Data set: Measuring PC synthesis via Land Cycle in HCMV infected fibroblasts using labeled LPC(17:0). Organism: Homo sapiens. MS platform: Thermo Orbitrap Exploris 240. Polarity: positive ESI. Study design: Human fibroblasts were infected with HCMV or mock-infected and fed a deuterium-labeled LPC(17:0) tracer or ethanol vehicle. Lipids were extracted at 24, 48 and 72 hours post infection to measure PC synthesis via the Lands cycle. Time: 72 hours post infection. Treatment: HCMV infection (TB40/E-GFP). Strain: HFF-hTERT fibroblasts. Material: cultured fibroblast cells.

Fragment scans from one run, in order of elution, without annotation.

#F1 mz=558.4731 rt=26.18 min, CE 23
170.1664 94
214.1170 100
306.2154 86
370.7018 83

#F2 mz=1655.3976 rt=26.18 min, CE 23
202.0655 100
252.3792 65
255.8522 63
299.4672 61
836.8889 64
895.7714 62
1372.6071 66
1390.9238 62
1417.3025 67
1520.8026 64

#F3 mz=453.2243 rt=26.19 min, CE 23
110.0914 35
129.1509 40
133.0520 37
159.1552 43
188.8707 43
205.7802 37
268.0897 41
392.0692 38
453.2239 100

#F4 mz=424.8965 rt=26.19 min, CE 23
229.1845 91
301.1699 85
314.0719 89
365.0019 100

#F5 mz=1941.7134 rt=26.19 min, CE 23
187.9090 75
275.6736 76
659.3447 95
708.4172 89
815.3889 100
840.8253 99

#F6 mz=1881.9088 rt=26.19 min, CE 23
160.1194 72
204.8548 73
343.8413 72
352.8073 75
365.0339 67
538.5849 72
623.4076 66
1105.6521 100
1395.0262 87

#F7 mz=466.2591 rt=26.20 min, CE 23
269.1948 90
307.0919 98
335.9721 83
344.7646 100

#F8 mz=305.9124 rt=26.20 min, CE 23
53.7468 83
68.5910 93
71.1619 82
80.3693 88
92.3094 100
95.3760 86
105.1806 94
176.3295 84
195.4315 86
218.6223 93

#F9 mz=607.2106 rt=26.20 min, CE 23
67.9896 87
111.0167 85
180.1390 84
191.1449 86
362.3439 100

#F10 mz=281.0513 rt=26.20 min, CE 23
60.9643 37
88.9781 43
130.0629 38
193.9904 38
281.0518 100

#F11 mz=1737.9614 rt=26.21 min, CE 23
151.3385 83
1549.6290 100

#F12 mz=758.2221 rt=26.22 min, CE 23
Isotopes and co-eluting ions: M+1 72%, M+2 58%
149.0449 12
239.0950 21
281.0510 25
299.0616 100
355.0698 53
359.0284 28
415.0364 48
429.0883 60
503.1065 53
758.2279 11

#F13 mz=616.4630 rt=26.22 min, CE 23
87.0702 84
138.1083 88
159.0290 100
238.2364 81
275.2007 72
442.6665 82

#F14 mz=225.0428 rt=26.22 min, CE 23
88.9778 45
214.1401 53
225.0432 100

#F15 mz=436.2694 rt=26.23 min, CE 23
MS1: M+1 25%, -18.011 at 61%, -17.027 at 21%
258.7444 100
283.2794 98
377.9925 95
397.0749 96

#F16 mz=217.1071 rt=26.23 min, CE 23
55.0374 17
55.9453 16
71.9860 16
119.9640 16
126.9489 16
155.0703 21
198.1498 17
198.9874 17
217.1068 100

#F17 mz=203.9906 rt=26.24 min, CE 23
100.0392 16
203.9905 100

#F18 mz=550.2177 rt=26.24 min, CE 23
230.1119 98
311.3168 93
369.2453 100
371.8178 99

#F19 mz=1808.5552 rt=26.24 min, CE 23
155.4890 72
174.5742 80
195.9046 79
220.4704 100
322.5945 80
458.5422 70
536.4297 83
812.4987 84
1670.4971 96

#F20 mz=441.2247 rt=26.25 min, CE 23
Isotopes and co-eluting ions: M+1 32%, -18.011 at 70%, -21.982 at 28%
67.8818 4
271.8121 4
325.6815 3
441.2247 100

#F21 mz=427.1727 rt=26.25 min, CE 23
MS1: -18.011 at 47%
69.9458 26
90.0468 21
106.0093 23
194.0895 23
331.8212 27
388.0792 21
427.1729 100

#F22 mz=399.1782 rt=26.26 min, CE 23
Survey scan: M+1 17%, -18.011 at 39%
94.0267 2
94.0368 2
146.8345 2
224.8795 2
288.6914 2
308.3633 2
351.7691 2
399.1778 100

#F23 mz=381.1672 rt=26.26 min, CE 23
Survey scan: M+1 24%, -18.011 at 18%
54.1292 5
82.4146 6
210.6899 5
278.7180 5
280.1120 5
381.1672 100

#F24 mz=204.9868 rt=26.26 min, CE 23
66.0129 9
88.9780 15
204.9867 100

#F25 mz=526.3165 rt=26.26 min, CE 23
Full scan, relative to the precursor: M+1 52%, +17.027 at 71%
116.0558 53
202.0888 100
215.0065 61
224.1294 65
257.8644 53
344.8549 51

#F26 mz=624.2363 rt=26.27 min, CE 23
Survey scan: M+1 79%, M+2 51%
85.9865 47
139.0740 56
239.0949 51
252.0141 52
295.1035 54
369.1209 100

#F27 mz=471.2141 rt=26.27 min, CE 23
206.8255 16
319.0011 14
338.2791 15
379.6709 15
471.2134 100

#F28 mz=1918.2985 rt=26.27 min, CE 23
202.0656 100
247.7737 72
273.5448 72
318.5951 71
370.3041 72
585.5748 72
735.5577 71
771.6432 70
856.8187 71
1186.0784 86

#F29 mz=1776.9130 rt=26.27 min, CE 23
152.4554 87
167.3045 77
176.7112 85
209.8382 100
227.3093 82
369.7943 83
370.3129 82
457.7317 81
856.4149 90
1465.4178 91

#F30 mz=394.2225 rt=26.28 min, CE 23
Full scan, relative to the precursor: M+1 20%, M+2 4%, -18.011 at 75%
67.0799 81
73.0928 91
87.0881 85
88.9780 100
169.0470 91
260.0658 84

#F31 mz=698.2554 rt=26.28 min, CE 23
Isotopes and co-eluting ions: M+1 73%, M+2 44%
114.9101 57
180.9008 50
221.0842 58
239.0948 100
240.2484 46
295.1041 73
299.0606 47
307.3258 48
313.1139 50
369.1204 93

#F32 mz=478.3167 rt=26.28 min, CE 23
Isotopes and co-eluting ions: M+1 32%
77.7114 93
81.8129 96
93.1652 90
96.6680 88
109.3319 87
111.3089 100
149.7161 93
231.6744 95
328.4601 92
417.7603 99

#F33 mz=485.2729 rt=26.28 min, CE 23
62.8981 92
343.9265 87
442.2415 100
465.9657 85

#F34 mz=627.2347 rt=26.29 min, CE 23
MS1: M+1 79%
75.6292 93
76.4361 95
116.4904 99
144.6207 89
148.3075 100
195.0862 95
214.8244 96
299.6133 96
354.4994 99
437.1882 93

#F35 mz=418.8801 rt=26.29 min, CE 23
68.5984 83
81.6740 76
84.2580 100
103.5499 79
109.2008 85
117.5584 91
118.2643 80
269.3625 74

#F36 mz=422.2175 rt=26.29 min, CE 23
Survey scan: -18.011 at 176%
147.0018 92
228.9381 100
284.1944 88
294.0386 85
367.2967 100
373.8544 84

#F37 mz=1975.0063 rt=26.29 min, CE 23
246.4500 100

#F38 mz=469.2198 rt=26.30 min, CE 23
88.9781 21
117.9196 18
138.0470 19
370.8733 19
401.8272 21
440.0735 21
469.2191 100

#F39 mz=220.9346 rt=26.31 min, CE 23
89.1150 21
90.9768 100
131.0473 25

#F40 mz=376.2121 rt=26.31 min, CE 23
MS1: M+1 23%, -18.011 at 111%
157.9129 75
274.0761 78
297.9302 68
376.2119 100

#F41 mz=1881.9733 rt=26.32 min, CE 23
410.6326 98
427.5416 100
446.4105 74
621.4060 78
781.7754 94
891.8383 78
998.9315 91
1005.3648 76
1072.2352 90
1874.0940 93

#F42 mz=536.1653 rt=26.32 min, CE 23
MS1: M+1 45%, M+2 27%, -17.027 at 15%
87.0009 26
173.1761 23
182.1663 26
281.0503 36
299.0614 100
415.0370 46
496.8174 25
507.9788 26

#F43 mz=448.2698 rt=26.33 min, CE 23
50.0003 100
56.8924 78
137.1268 84
140.8296 75
147.1746 78
169.9543 75
190.1196 77
315.8534 77
377.0286 92

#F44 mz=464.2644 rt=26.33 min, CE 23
86.9012 99
98.0713 83
136.1408 81
178.0342 100
209.1195 92

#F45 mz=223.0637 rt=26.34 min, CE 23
53.9625 17
65.0220 15
223.0633 100

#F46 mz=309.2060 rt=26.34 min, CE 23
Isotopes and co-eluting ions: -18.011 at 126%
55.9156 76
70.9427 80
220.8129 82
223.9419 71
238.9800 100
249.8588 82
276.1828 77
309.2061 83

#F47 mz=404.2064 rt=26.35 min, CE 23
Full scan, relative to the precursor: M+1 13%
50.9972 82
95.9147 86
103.8785 87
126.9463 77
138.1502 74
195.9623 82
224.1908 80
268.8102 100

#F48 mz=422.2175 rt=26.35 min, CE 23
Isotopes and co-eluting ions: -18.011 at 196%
80.9835 85
97.9931 92
117.8697 87
203.0707 100
290.1598 94
314.9633 100

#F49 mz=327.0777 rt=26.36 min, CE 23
58.0103 23
77.9090 21
109.1426 18
193.8532 20
228.9496 20
282.7444 20
312.9580 19
318.0487 21
327.0779 100

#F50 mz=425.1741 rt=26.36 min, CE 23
53.9208 17
54.0164 19
56.8929 19
94.0802 17
216.0096 19
261.8774 17
425.1741 100

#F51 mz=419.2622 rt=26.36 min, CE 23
138.8236 85
195.9201 94
228.7390 100
247.2285 96

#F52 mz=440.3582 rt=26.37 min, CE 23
299.7659 95
404.8239 100
409.7610 91
423.3302 93

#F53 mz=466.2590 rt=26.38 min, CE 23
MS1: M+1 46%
50.9149 91
126.8700 82
145.0361 79
167.1105 93
239.1124 83
317.2375 100

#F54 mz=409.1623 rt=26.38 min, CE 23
62.0159 15
62.8859 14
78.8915 15
81.1044 15
111.8851 17
318.7923 21
409.1623 100

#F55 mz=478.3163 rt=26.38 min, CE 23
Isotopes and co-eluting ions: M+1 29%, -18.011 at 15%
63.9951 99
79.1034 95
137.0733 89
196.9117 100
275.0557 84

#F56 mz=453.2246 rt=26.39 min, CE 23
77.9126 11
118.0770 12
191.2023 11
214.1676 10
313.9590 12
389.1364 10
453.2246 100

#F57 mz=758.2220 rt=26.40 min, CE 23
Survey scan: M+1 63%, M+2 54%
149.0450 14
221.0845 16
239.0949 21
281.0507 31
299.0618 100
355.0705 49
359.0280 42
415.0361 44
429.0878 65
503.1083 58

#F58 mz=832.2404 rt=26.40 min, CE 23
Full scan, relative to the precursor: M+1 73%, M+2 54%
138.1672 9
221.0849 17
239.0953 17
281.0529 10
295.1038 10
299.0619 35
355.0700 100
429.0889 14
503.1064 10
795.1653 9

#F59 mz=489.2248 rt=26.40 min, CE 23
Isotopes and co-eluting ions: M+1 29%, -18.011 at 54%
88.9786 4
475.0363 3
489.2253 100

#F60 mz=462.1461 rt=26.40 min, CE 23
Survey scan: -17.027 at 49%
55.8984 71
63.8851 83
164.9085 76
173.0318 82
181.9508 88
186.1997 78
196.9626 70
354.4330 100
